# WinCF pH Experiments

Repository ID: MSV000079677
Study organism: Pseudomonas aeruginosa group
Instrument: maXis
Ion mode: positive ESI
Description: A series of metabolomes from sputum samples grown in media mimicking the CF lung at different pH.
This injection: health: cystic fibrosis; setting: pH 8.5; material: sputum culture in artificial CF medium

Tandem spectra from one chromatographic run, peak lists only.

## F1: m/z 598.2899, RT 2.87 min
m/z | norm. int.
----- | -----
129.101 | 17
133.070 | 14
143.115 | 14
147.114 | 18
171.077 | 24
186.079 | 15
189.091 | 18
226.121 | 16
230.108 | 22
285.203 | 13
380.181 | 17
381.201 | 16
397.652 | 14
404.395 | 13
425.022 | 13
428.200 | 83
428.261 | 13
428.700 | 14
429.150 | 16
429.196 | 24
430.196 | 18
435.101 | 14
439.249 | 17
457.214 | 13
461.243 | 13
486.801 | 17
513.179 | 19
513.235 | 100
513.739 | 76
514.232 | 14
514.729 | 17
522.220 | 13
530.675 | 15
543.218 | 14
572.826 | 18
598.287 | 16

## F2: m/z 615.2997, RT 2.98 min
m/z | norm. int.
----- | -----
116.068 | 22
155.081 | 21
171.081 | 15
173.092 | 27
216.101 | 13
245.877 | 15
268.134 | 12
282.126 | 11
286.140 | 100
287.141 | 27
325.154 | 12
326.157 | 15
367.689 | 16
372.703 | 11
381.698 | 18
382.183 | 14
383.192 | 48
384.198 | 15
385.209 | 18
393.181 | 11
410.186 | 21
411.207 | 13
415.199 | 14
415.718 | 15
430.222 | 11
440.213 | 55
446.713 | 12
454.078 | 17
464.211 | 12
466.741 | 14
472.735 | 12
473.729 | 12
558.268 | 11
581.921 | 15
588.764 | 11
615.303 | 19

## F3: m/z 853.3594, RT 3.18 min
m/z | norm. int.
----- | -----
130.047 | 7
136.058 | 8
171.077 | 10
171.199 | 7
189.088 | 9
227.099 | 8
235.101 | 8
253.123 | 9
271.104 | 9
300.121 | 8
300.158 | 8
317.858 | 7
318.123 | 13
328.158 | 7
344.772 | 7
396.159 | 7
407.106 | 8
407.193 | 100
408.196 | 24
409.196 | 14
429.163 | 10
455.303 | 8
481.771 | 7
510.737 | 7
511.748 | 7
559.230 | 8
593.190 | 7
599.249 | 9
603.196 | 7
645.194 | 7
645.775 | 10
662.665 | 8
735.657 | 7
807.992 | 9
851.384 | 7
853.355 | 23

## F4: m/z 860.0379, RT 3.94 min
m/z | norm. int.
----- | -----
84.074 | 11
127.013 | 14
136.077 | 11
199.118 | 16
217.118 | 100
218.125 | 13
219.116 | 12
229.159 | 10
284.156 | 13
298.105 | 14
301.151 | 12
324.122 | 10
330.200 | 27
345.178 | 10
373.132 | 13
438.965 | 11
450.295 | 13
502.183 | 10
541.588 | 11
557.243 | 11
577.116 | 12
586.330 | 13
592.725 | 13
600.299 | 11
608.680 | 11
637.296 | 12
641.398 | 13
647.145 | 12
659.036 | 13
673.836 | 12
718.798 | 13
728.294 | 13
756.172 | 11
790.029 | 12
815.173 | 15
856.664 | 11

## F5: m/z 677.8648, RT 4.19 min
m/z | norm. int.
----- | -----
103.051 | 13
129.110 | 19
159.073 | 16
173.090 | 15
177.999 | 15
195.114 | 14
211.145 | 15
215.138 | 67
215.158 | 28
227.169 | 16
232.060 | 13
244.175 | 14
245.086 | 13
258.133 | 15
263.132 | 13
274.141 | 28
284.170 | 15
294.002 | 14
335.188 | 25
360.686 | 20
367.255 | 17
371.189 | 100
371.250 | 15
443.258 | 20
457.261 | 14
509.722 | 15
513.244 | 15
523.307 | 17
542.320 | 14
576.997 | 18
584.254 | 14
587.265 | 16
639.150 | 14
640.483 | 16
646.301 | 14
661.305 | 18

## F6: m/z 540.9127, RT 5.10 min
m/z | norm. int.
----- | -----
102.050 | 9
107.087 | 12
129.101 | 10
152.999 | 24
154.002 | 11
155.005 | 10
200.957 | 17
202.953 | 21
202.993 | 10
210.067 | 27
211.077 | 18
216.950 | 10
244.014 | 10
247.157 | 9
282.136 | 9
299.109 | 11
321.074 | 11
352.946 | 100
354.945 | 74
379.032 | 62
379.817 | 9
380.037 | 15
381.028 | 58
381.997 | 11
382.033 | 17
404.959 | 11
445.994 | 11
448.079 | 11
459.013 | 10
468.202 | 9
475.253 | 10
481.173 | 10
498.173 | 10
498.515 | 10
538.920 | 19
540.912 | 50

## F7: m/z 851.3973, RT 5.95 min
m/z | norm. int.
----- | -----
120.090 | 19
126.059 | 15
140.064 | 11
172.035 | 10
178.947 | 12
179.139 | 10
223.088 | 16
233.115 | 10
238.850 | 11
303.221 | 11
320.988 | 12
337.231 | 11
369.131 | 14
387.311 | 11
393.185 | 13
398.806 | 10
423.176 | 10
437.195 | 100
438.150 | 12
438.196 | 65
439.195 | 17
446.141 | 12
459.972 | 10
494.056 | 10
507.915 | 10
543.788 | 12
565.103 | 11
567.151 | 10
568.102 | 12
575.065 | 10
611.313 | 14
664.181 | 11
676.191 | 12
699.168 | 11
793.620 | 11
802.960 | 10

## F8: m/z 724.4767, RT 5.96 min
m/z | norm. int.
----- | -----
119.088 | 8
139.054 | 6
144.061 | 6
177.088 | 8
252.100 | 7
309.193 | 6
310.271 | 10
311.273 | 7
323.182 | 7
327.190 | 6
347.042 | 6
356.951 | 7
357.233 | 7
388.172 | 7
394.973 | 6
399.140 | 8
407.158 | 6
409.158 | 8
410.812 | 7
418.190 | 7
423.175 | 6
434.981 | 6
437.194 | 100
438.198 | 24
439.141 | 7
439.216 | 14
440.207 | 6
473.145 | 8
484.318 | 6
492.286 | 8
497.943 | 7
583.307 | 6
643.086 | 6
649.889 | 7
720.745 | 8
722.427 | 7

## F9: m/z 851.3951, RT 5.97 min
m/z | norm. int.
----- | -----
140.066 | 14
152.948 | 14
163.056 | 10
169.112 | 14
184.080 | 12
236.129 | 12
263.081 | 11
264.889 | 10
274.832 | 11
275.162 | 14
303.224 | 12
330.058 | 13
335.264 | 11
357.052 | 10
361.937 | 11
369.020 | 10
370.037 | 13
400.909 | 10
402.674 | 13
435.184 | 14
437.193 | 100
438.191 | 33
439.270 | 12
455.172 | 11
473.162 | 11
490.805 | 12
514.179 | 9
527.904 | 11
578.841 | 12
608.902 | 11
648.628 | 10
680.940 | 10
728.585 | 15
749.274 | 10
766.914 | 15
838.476 | 13

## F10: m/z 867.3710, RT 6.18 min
m/z | norm. int.
----- | -----
119.081 | 3
184.073 | 5
204.092 | 4
207.994 | 3
269.174 | 4
284.901 | 3
286.995 | 3
294.162 | 4
312.255 | 3
312.913 | 3
339.276 | 3
343.817 | 3
349.167 | 4
352.992 | 3
364.820 | 3
389.944 | 3
395.162 | 3
412.232 | 3
437.193 | 14
438.191 | 5
453.121 | 3
453.167 | 100
453.248 | 4
454.169 | 29
454.360 | 3
455.164 | 9
456.169 | 7
457.924 | 3
510.180 | 3
551.141 | 3
567.141 | 3
603.528 | 5
707.566 | 3
713.936 | 4
731.533 | 3
788.544 | 3

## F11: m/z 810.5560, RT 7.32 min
m/z | norm. int.
----- | -----
71.086 | 19
82.024 | 11
125.003 | 11
145.132 | 14
155.010 | 12
163.127 | 16
166.103 | 11
167.997 | 13
175.091 | 17
177.111 | 13
184.074 | 100
185.083 | 12
204.091 | 11
208.004 | 11
247.207 | 17
265.268 | 13
275.221 | 11
291.229 | 19
293.228 | 12
317.263 | 11
335.263 | 13
341.311 | 38
393.219 | 12
399.700 | 16
417.260 | 12
465.216 | 12
482.386 | 11
526.282 | 12
552.508 | 12
554.446 | 11
589.840 | 12
673.759 | 13
684.415 | 13
714.393 | 12
746.926 | 13
794.531 | 14

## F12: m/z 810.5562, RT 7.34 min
m/z | norm. int.
----- | -----
62.981 | 13
73.941 | 11
89.060 | 13
121.103 | 17
130.160 | 14
133.086 | 25
146.984 | 11
164.930 | 17
174.067 | 13
184.072 | 100
185.075 | 16
204.085 | 13
207.996 | 13
216.069 | 11
252.271 | 13
255.152 | 12
261.217 | 16
264.264 | 19
265.160 | 12
302.142 | 15
336.288 | 12
341.301 | 24
350.060 | 15
365.239 | 12
366.132 | 11
403.277 | 11
431.192 | 12
443.316 | 14
482.328 | 20
493.359 | 12
499.235 | 13
499.777 | 14
508.310 | 14
546.374 | 13
626.584 | 13
627.540 | 13

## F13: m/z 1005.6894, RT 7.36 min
m/z | norm. int.
----- | -----
104.107 | 11
140.062 | 7
169.912 | 8
184.077 | 15
202.034 | 6
274.098 | 6
292.111 | 6
315.181 | 8
321.227 | 7
337.229 | 10
341.313 | 8
393.339 | 7
400.304 | 7
482.326 | 16
483.347 | 6
503.231 | 7
505.299 | 17
506.348 | 7
524.369 | 100
524.432 | 11
524.471 | 7
525.373 | 25
526.286 | 20
526.383 | 9
527.288 | 15
546.347 | 16
548.941 | 6
569.198 | 9
582.248 | 7
658.135 | 10
684.638 | 7
747.100 | 7
822.637 | 7
905.615 | 7
919.995 | 7
959.553 | 7

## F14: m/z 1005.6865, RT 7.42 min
m/z | norm. int.
----- | -----
73.026 | 3
104.107 | 8
184.071 | 6
197.963 | 3
206.055 | 3
222.053 | 4
276.095 | 4
340.225 | 3
359.773 | 3
428.204 | 3
436.300 | 3
478.238 | 3
482.327 | 3
482.395 | 4
483.325 | 3
492.599 | 3
503.262 | 3
504.307 | 7
505.288 | 4
506.364 | 8
509.295 | 3
523.620 | 3
524.282 | 3
524.371 | 100
524.471 | 3
524.856 | 4
525.245 | 4
525.376 | 28
526.285 | 17
526.379 | 5
528.411 | 3
547.357 | 3
578.276 | 3
626.394 | 3
808.376 | 3
867.689 | 3

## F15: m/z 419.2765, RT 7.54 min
m/z | norm. int.
----- | -----
104.064 | 8
107.085 | 7
109.067 | 8
123.943 | 9
125.001 | 7
136.028 | 7
140.066 | 6
142.057 | 7
147.112 | 6
157.103 | 7
159.118 | 7
166.114 | 11
177.101 | 7
177.157 | 9
184.074 | 8
187.035 | 7
197.134 | 7
215.138 | 8
215.179 | 8
217.160 | 7
223.056 | 9
229.000 | 15
231.213 | 7
245.151 | 7
246.223 | 7
253.143 | 10
283.132 | 7
285.153 | 8
293.134 | 8
294.131 | 7
319.064 | 10
333.164 | 7
350.368 | 8
360.188 | 11
375.259 | 15
419.275 | 100

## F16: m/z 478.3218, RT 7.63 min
m/z | norm. int.
----- | -----
87.042 | 7
123.079 | 9
132.095 | 6
135.043 | 7
138.107 | 9
143.082 | 9
146.065 | 6
147.090 | 10
157.018 | 9
158.930 | 7
164.924 | 6
165.113 | 9
181.156 | 8
184.070 | 12
195.110 | 8
196.078 | 6
237.117 | 8
238.113 | 8
242.021 | 8
253.143 | 6
264.081 | 6
277.094 | 6
304.017 | 7
330.206 | 7
334.210 | 6
342.212 | 6
347.261 | 7
373.233 | 6
381.290 | 7
406.480 | 7
431.286 | 6
434.257 | 17
437.347 | 6
448.291 | 9
450.426 | 6
478.320 | 100

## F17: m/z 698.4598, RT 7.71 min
m/z | norm. int.
----- | -----
89.058 | 10
124.996 | 11
133.084 | 10
167.075 | 11
184.073 | 100
185.072 | 13
194.161 | 11
204.088 | 10
222.091 | 15
223.089 | 9
226.228 | 11
227.102 | 9
239.123 | 11
263.238 | 10
265.190 | 10
266.272 | 10
282.273 | 9
284.116 | 10
302.138 | 12
345.196 | 12
363.245 | 9
374.316 | 13
379.266 | 10
395.316 | 9
408.273 | 10
421.300 | 10
433.195 | 11
438.232 | 14
456.312 | 9
459.324 | 11
472.876 | 10
524.411 | 9
540.284 | 11
550.364 | 22
638.325 | 9
649.430 | 21

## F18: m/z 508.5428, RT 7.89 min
m/z | norm. int.
----- | -----
109.069 | 12
127.040 | 10
139.024 | 12
140.067 | 19
155.010 | 12
164.927 | 12
169.075 | 12
175.135 | 13
184.071 | 10
187.100 | 11
201.139 | 10
206.092 | 12
212.977 | 11
221.147 | 11
228.236 | 11
240.267 | 13
256.264 | 21
256.315 | 12
257.262 | 11
258.273 | 12
265.196 | 13
269.258 | 11
282.280 | 13
286.308 | 17
294.209 | 11
298.304 | 13
301.133 | 10
313.296 | 11
314.208 | 12
320.262 | 11
335.275 | 12
369.327 | 22
446.292 | 12
468.486 | 12
492.553 | 13
508.545 | 100

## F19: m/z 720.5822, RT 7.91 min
m/z | norm. int.
----- | -----
86.097 | 4
95.085 | 4
97.107 | 4
104.105 | 4
109.104 | 4
142.942 | 4
184.032 | 5
184.073 | 100
185.079 | 4
239.243 | 4
263.245 | 4
264.269 | 4
265.251 | 4
341.307 | 5
342.314 | 4
350.281 | 4
379.201 | 4
392.276 | 4
393.220 | 4
393.264 | 6
398.326 | 4
416.289 | 5
421.218 | 4
421.273 | 4
421.346 | 6
423.278 | 4
441.330 | 6
447.212 | 4
576.571 | 4
577.516 | 17
578.518 | 5
583.551 | 4
592.560 | 6
605.550 | 6
621.176 | 4
720.578 | 5

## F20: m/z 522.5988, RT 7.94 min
m/z | norm. int.
----- | -----
86.094 | 15
89.064 | 21
113.095 | 19
133.085 | 39
136.052 | 15
140.065 | 21
155.015 | 14
174.933 | 15
184.076 | 26
194.126 | 13
195.130 | 17
196.175 | 17
207.101 | 19
225.124 | 21
227.196 | 15
233.155 | 17
251.129 | 16
264.269 | 18
265.216 | 15
265.273 | 17
268.294 | 13
270.278 | 23
271.327 | 19
279.126 | 20
292.297 | 17
293.201 | 15
315.203 | 19
319.207 | 18
343.235 | 15
346.120 | 14
350.234 | 16
385.252 | 14
414.264 | 14
425.390 | 15
476.389 | 15
522.597 | 100

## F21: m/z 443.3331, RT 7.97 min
m/z | norm. int.
----- | -----
86.095 | 13
98.979 | 11
114.091 | 13
118.083 | 26
119.096 | 10
121.072 | 11
131.085 | 10
132.109 | 14
139.111 | 15
151.146 | 15
154.091 | 9
165.121 | 14
167.086 | 11
217.204 | 12
232.189 | 16
242.173 | 11
261.134 | 9
262.153 | 12
270.192 | 9
284.978 | 11
317.277 | 9
325.194 | 16
331.117 | 12
334.217 | 10
343.213 | 12
364.301 | 10
369.322 | 13
387.264 | 13
392.330 | 10
399.295 | 11
401.299 | 9
410.270 | 12
440.725 | 9
441.226 | 11
441.447 | 16
443.334 | 100

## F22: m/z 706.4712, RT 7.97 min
m/z | norm. int.
----- | -----
86.095 | 9
141.167 | 8
147.003 | 8
147.078 | 9
155.012 | 10
182.082 | 8
184.072 | 100
185.078 | 8
225.219 | 9
247.202 | 7
291.230 | 14
305.235 | 9
310.267 | 13
327.132 | 10
335.262 | 9
338.270 | 11
347.261 | 8
350.271 | 8
353.217 | 9
364.282 | 8
366.261 | 8
381.228 | 11
390.148 | 8
391.292 | 8
393.256 | 9
405.203 | 8
405.263 | 8
413.286 | 7
435.267 | 8
447.301 | 7
456.186 | 8
495.245 | 7
565.552 | 9
567.577 | 9
605.554 | 9
690.570 | 9

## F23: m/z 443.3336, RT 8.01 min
m/z | norm. int.
----- | -----
86.097 | 13
93.066 | 10
95.083 | 13
105.068 | 11
113.034 | 10
118.088 | 15
119.053 | 14
121.098 | 11
141.063 | 12
166.060 | 9
174.148 | 11
186.079 | 10
198.160 | 9
213.111 | 15
217.123 | 10
225.091 | 11
230.992 | 10
245.152 | 10
248.133 | 13
260.155 | 11
261.124 | 10
263.110 | 12
267.104 | 12
288.280 | 9
288.810 | 9
291.142 | 9
294.254 | 9
304.683 | 9
311.301 | 11
317.217 | 9
337.204 | 9
340.357 | 10
341.315 | 10
360.335 | 10
441.272 | 16
443.334 | 100

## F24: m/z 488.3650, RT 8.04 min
m/z | norm. int.
----- | -----
84.078 | 9
89.927 | 7
93.072 | 10
109.102 | 12
118.081 | 9
125.057 | 8
131.892 | 8
138.097 | 11
156.138 | 10
162.103 | 12
173.145 | 7
184.076 | 19
192.076 | 7
195.135 | 11
198.182 | 9
219.172 | 7
240.108 | 6
244.262 | 8
263.242 | 9
269.047 | 9
274.223 | 11
291.197 | 8
293.205 | 10
334.072 | 12
337.189 | 8
342.201 | 7
347.246 | 8
365.208 | 14
373.229 | 7
413.286 | 10
425.232 | 7
440.154 | 7
445.273 | 9
472.177 | 7
473.093 | 8
488.363 | 100

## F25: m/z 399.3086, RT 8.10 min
m/z | norm. int.
----- | -----
45.017 | 9
77.046 | 11
86.098 | 7
88.074 | 8
92.056 | 9
101.071 | 8
105.068 | 7
109.067 | 10
119.079 | 7
129.094 | 7
149.093 | 6
161.095 | 7
161.128 | 7
165.164 | 8
166.067 | 9
167.083 | 6
169.099 | 7
172.137 | 6
175.070 | 8
176.974 | 6
184.069 | 12
185.134 | 7
191.176 | 7
256.131 | 7
264.268 | 10
274.312 | 6
281.182 | 7
283.132 | 7
283.256 | 6
290.210 | 8
292.279 | 9
296.294 | 7
296.330 | 7
347.264 | 7
384.320 | 8
399.306 | 100

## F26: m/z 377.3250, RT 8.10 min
m/z | norm. int.
----- | -----
81.069 | 62
125.085 | 76
129.074 | 65
135.116 | 55
140.050 | 55
140.109 | 71
149.096 | 61
161.132 | 55
171.007 | 70
176.089 | 86
182.081 | 100
183.089 | 80
184.069 | 54
185.077 | 62
193.119 | 65
193.157 | 55
195.085 | 70
196.122 | 74
198.134 | 46
199.148 | 73
219.083 | 51
232.108 | 55
251.151 | 71
258.056 | 51
264.272 | 80
267.162 | 86
298.871 | 65
309.168 | 50
318.319 | 69
319.160 | 84
325.194 | 50
334.148 | 61
334.351 | 51
375.285 | 48
375.348 | 49
375.378 | 49

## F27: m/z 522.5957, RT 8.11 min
m/z | norm. int.
----- | -----
89.058 | 10
98.985 | 9
121.063 | 9
130.063 | 10
133.084 | 16
135.098 | 9
155.020 | 8
175.149 | 11
182.117 | 12
184.071 | 20
213.118 | 12
221.139 | 8
254.300 | 8
257.108 | 8
263.239 | 9
264.275 | 8
265.171 | 10
270.325 | 8
271.326 | 9
275.185 | 10
279.192 | 9
281.176 | 10
281.199 | 9
297.070 | 9
315.231 | 8
366.303 | 9
378.791 | 8
382.055 | 10
385.291 | 9
429.241 | 11
437.355 | 10
461.252 | 8
473.832 | 9
479.283 | 8
520.858 | 9
522.598 | 100

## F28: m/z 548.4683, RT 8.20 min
m/z | norm. int.
----- | -----
88.072 | 11
91.052 | 11
95.083 | 10
104.105 | 24
107.085 | 10
114.089 | 11
117.958 | 11
119.084 | 22
129.063 | 11
133.064 | 9
147.113 | 12
161.110 | 11
184.072 | 36
185.075 | 10
189.115 | 10
204.119 | 13
218.129 | 11
219.173 | 53
220.179 | 15
220.218 | 11
242.932 | 11
253.146 | 12
263.128 | 11
270.279 | 100
270.337 | 12
279.230 | 13
282.314 | 11
293.205 | 10
294.183 | 22
295.189 | 11
305.247 | 15
387.253 | 10
420.425 | 11
492.395 | 18
545.405 | 10
548.472 | 93

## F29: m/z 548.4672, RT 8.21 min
m/z | norm. int.
----- | -----
90.078 | 11
104.106 | 13
117.068 | 12
119.084 | 53
132.098 | 13
184.075 | 39
185.091 | 15
219.110 | 14
219.175 | 66
220.184 | 12
223.106 | 12
244.266 | 12
258.106 | 12
269.980 | 13
270.280 | 100
271.280 | 30
271.312 | 15
272.284 | 13
275.162 | 15
280.163 | 12
281.243 | 11
287.275 | 12
305.237 | 12
312.878 | 13
321.216 | 13
321.284 | 11
423.319 | 11
473.128 | 14
474.387 | 12
508.336 | 12
508.546 | 15
532.546 | 14
545.392 | 21
545.427 | 27
546.402 | 12
548.470 | 76

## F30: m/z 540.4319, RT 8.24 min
m/z | norm. int.
----- | -----
87.077 | 12
93.066 | 14
133.084 | 25
134.086 | 12
155.104 | 13
169.086 | 24
181.056 | 12
191.184 | 18
197.083 | 28
200.036 | 14
202.110 | 13
226.121 | 18
235.131 | 16
240.184 | 12
252.265 | 12
256.269 | 13
257.258 | 12
264.270 | 35
270.278 | 100
271.285 | 14
283.263 | 15
286.320 | 33
297.177 | 12
298.164 | 21
317.305 | 12
323.321 | 15
327.200 | 28
328.193 | 14
375.247 | 12
404.715 | 12
435.337 | 12
482.412 | 14
536.578 | 12
537.577 | 23
538.585 | 18
540.426 | 88

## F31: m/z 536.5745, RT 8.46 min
m/z | norm. int.
----- | -----
86.094 | 9
115.078 | 9
133.088 | 9
140.071 | 10
141.089 | 9
155.010 | 8
157.088 | 8
184.072 | 18
219.039 | 9
249.145 | 8
252.266 | 18
257.264 | 11
258.270 | 10
264.273 | 26
265.251 | 8
268.079 | 9
270.279 | 35
270.313 | 9
280.130 | 10
282.278 | 13
285.189 | 10
290.081 | 9
318.248 | 8
325.211 | 11
327.202 | 13
328.229 | 9
354.199 | 9
363.284 | 8
381.224 | 8
445.356 | 10
474.360 | 8
491.271 | 9
526.539 | 8
534.349 | 8
534.435 | 10
536.575 | 100

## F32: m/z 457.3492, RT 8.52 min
m/z | norm. int.
----- | -----
81.074 | 7
95.085 | 7
98.097 | 5
99.098 | 5
101.070 | 5
127.049 | 6
132.100 | 5
137.092 | 5
143.068 | 5
144.079 | 5
155.146 | 6
174.147 | 8
175.162 | 5
179.093 | 5
182.058 | 5
189.123 | 5
193.066 | 6
207.169 | 5
217.157 | 5
234.172 | 5
262.072 | 6
266.249 | 5
282.126 | 5
283.286 | 5
286.265 | 6
325.309 | 7
336.258 | 5
353.321 | 7
354.334 | 5
373.263 | 6
378.313 | 7
392.325 | 5
392.369 | 5
397.350 | 5
413.289 | 5
457.349 | 100

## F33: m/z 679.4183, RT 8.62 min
m/z | norm. int.
----- | -----
135.067 | 8
148.085 | 7
159.082 | 7
163.114 | 6
184.074 | 100
191.088 | 6
226.219 | 7
265.261 | 7
267.118 | 10
269.131 | 8
322.243 | 7
323.184 | 9
326.274 | 8
337.068 | 7
338.171 | 8
341.179 | 7
344.233 | 8
365.242 | 7
366.226 | 6
375.279 | 7
379.255 | 7
385.271 | 7
393.090 | 14
449.152 | 7
451.299 | 8
472.245 | 10
521.461 | 7
525.182 | 9
581.244 | 66
581.331 | 9
582.247 | 20
583.250 | 9
637.304 | 46
638.309 | 42
639.306 | 11
679.417 | 86

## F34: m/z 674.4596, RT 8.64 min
m/z | norm. int.
----- | -----
92.056 | 11
94.064 | 12
125.005 | 18
129.058 | 12
168.801 | 14
184.074 | 100
184.104 | 11
184.134 | 18
186.076 | 19
204.085 | 13
219.174 | 13
220.188 | 16
231.137 | 12
259.172 | 25
265.115 | 12
267.122 | 42
268.124 | 11
273.094 | 13
309.283 | 12
311.256 | 12
323.186 | 30
341.201 | 13
362.273 | 13
375.281 | 14
376.297 | 16
391.319 | 11
393.077 | 15
415.178 | 17
423.265 | 18
435.374 | 12
517.402 | 13
528.301 | 20
581.244 | 49
626.378 | 14
637.303 | 39
639.415 | 14

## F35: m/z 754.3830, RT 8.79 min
m/z | norm. int.
----- | -----
86.100 | 6
87.931 | 5
101.060 | 7
116.074 | 6
117.102 | 4
118.088 | 13
125.000 | 7
144.068 | 4
145.072 | 5
184.074 | 100
185.084 | 9
204.086 | 6
205.092 | 5
229.198 | 4
264.269 | 6
293.021 | 4
341.334 | 4
357.342 | 4
362.281 | 4
369.131 | 4
369.334 | 4
375.286 | 4
394.807 | 4
426.298 | 5
435.246 | 4
452.356 | 4
482.529 | 6
496.330 | 4
573.465 | 4
573.503 | 4
581.249 | 5
637.306 | 14
638.313 | 5
659.278 | 5
659.377 | 4
697.464 | 5

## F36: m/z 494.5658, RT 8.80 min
m/z | norm. int.
----- | -----
111.115 | 2
112.085 | 2
125.108 | 2
133.086 | 2
140.076 | 2
156.074 | 2
165.111 | 2
174.122 | 1
181.062 | 1
184.074 | 4
209.121 | 2
213.154 | 1
227.185 | 2
235.803 | 1
242.283 | 2
255.240 | 2
270.312 | 2
279.239 | 2
282.287 | 1
295.261 | 1
306.146 | 1
310.341 | 2
312.804 | 2
317.036 | 2
352.806 | 2
357.312 | 1
359.001 | 2
394.262 | 1
394.306 | 2
395.206 | 2
429.303 | 1
449.283 | 1
491.376 | 2
492.314 | 2
492.533 | 2
494.566 | 100

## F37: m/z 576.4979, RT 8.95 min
m/z | norm. int.
----- | -----
88.080 | 12
101.073 | 14
102.092 | 10
119.083 | 15
139.024 | 14
139.085 | 13
155.183 | 9
161.133 | 11
163.115 | 10
172.132 | 14
179.030 | 10
184.077 | 37
195.024 | 10
203.138 | 18
219.173 | 37
219.219 | 12
232.078 | 12
252.264 | 9
253.085 | 13
258.005 | 9
259.277 | 10
266.166 | 11
269.083 | 10
272.120 | 13
280.124 | 12
282.320 | 12
287.070 | 9
293.205 | 11
298.311 | 64
299.312 | 16
300.262 | 10
309.291 | 9
310.197 | 10
388.968 | 10
573.536 | 9
576.495 | 100

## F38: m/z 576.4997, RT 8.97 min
m/z | norm. int.
----- | -----
72.943 | 11
80.014 | 19
88.080 | 18
93.074 | 13
101.059 | 14
104.104 | 14
115.053 | 13
119.081 | 11
149.018 | 12
151.947 | 14
168.031 | 14
179.083 | 12
180.188 | 17
184.074 | 24
219.177 | 57
244.791 | 12
249.124 | 13
263.129 | 11
273.158 | 14
278.187 | 12
285.351 | 12
293.256 | 15
298.312 | 81
299.313 | 27
299.343 | 12
301.141 | 14
316.326 | 11
349.238 | 13
391.202 | 11
397.363 | 12
439.387 | 13
475.340 | 13
535.238 | 15
536.588 | 15
539.376 | 14
576.498 | 100

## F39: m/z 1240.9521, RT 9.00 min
m/z | norm. int.
----- | -----
104.109 | 12
184.074 | 81
185.080 | 12
204.102 | 10
232.114 | 12
358.086 | 9
415.333 | 9
481.854 | 10
523.597 | 9
538.396 | 12
604.596 | 11
613.472 | 9
628.580 | 8
661.611 | 11
703.573 | 100
703.659 | 8
703.750 | 9
704.584 | 40
705.583 | 39
706.472 | 8
706.572 | 9
725.557 | 19
726.545 | 15
756.561 | 9
760.603 | 9
770.558 | 10
785.582 | 8
796.680 | 9
803.664 | 8
805.711 | 10
824.747 | 9
827.512 | 13
830.648 | 10
903.476 | 10
1126.545 | 8
1188.618 | 9

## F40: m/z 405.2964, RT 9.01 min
m/z | norm. int.
----- | -----
81.072 | 42
82.065 | 48
85.074 | 35
95.063 | 44
97.082 | 44
101.069 | 48
124.999 | 37
126.001 | 47
137.127 | 38
149.129 | 47
165.131 | 47
182.152 | 33
184.073 | 100
185.080 | 54
189.167 | 37
195.096 | 38
210.222 | 61
211.148 | 42
230.168 | 40
235.241 | 45
238.141 | 41
250.134 | 43
261.165 | 32
264.272 | 43
271.009 | 45
271.170 | 41
271.225 | 39
275.161 | 35
306.298 | 40
359.300 | 37
361.305 | 49
363.193 | 35
368.379 | 36
385.353 | 35
403.392 | 40
405.301 | 86
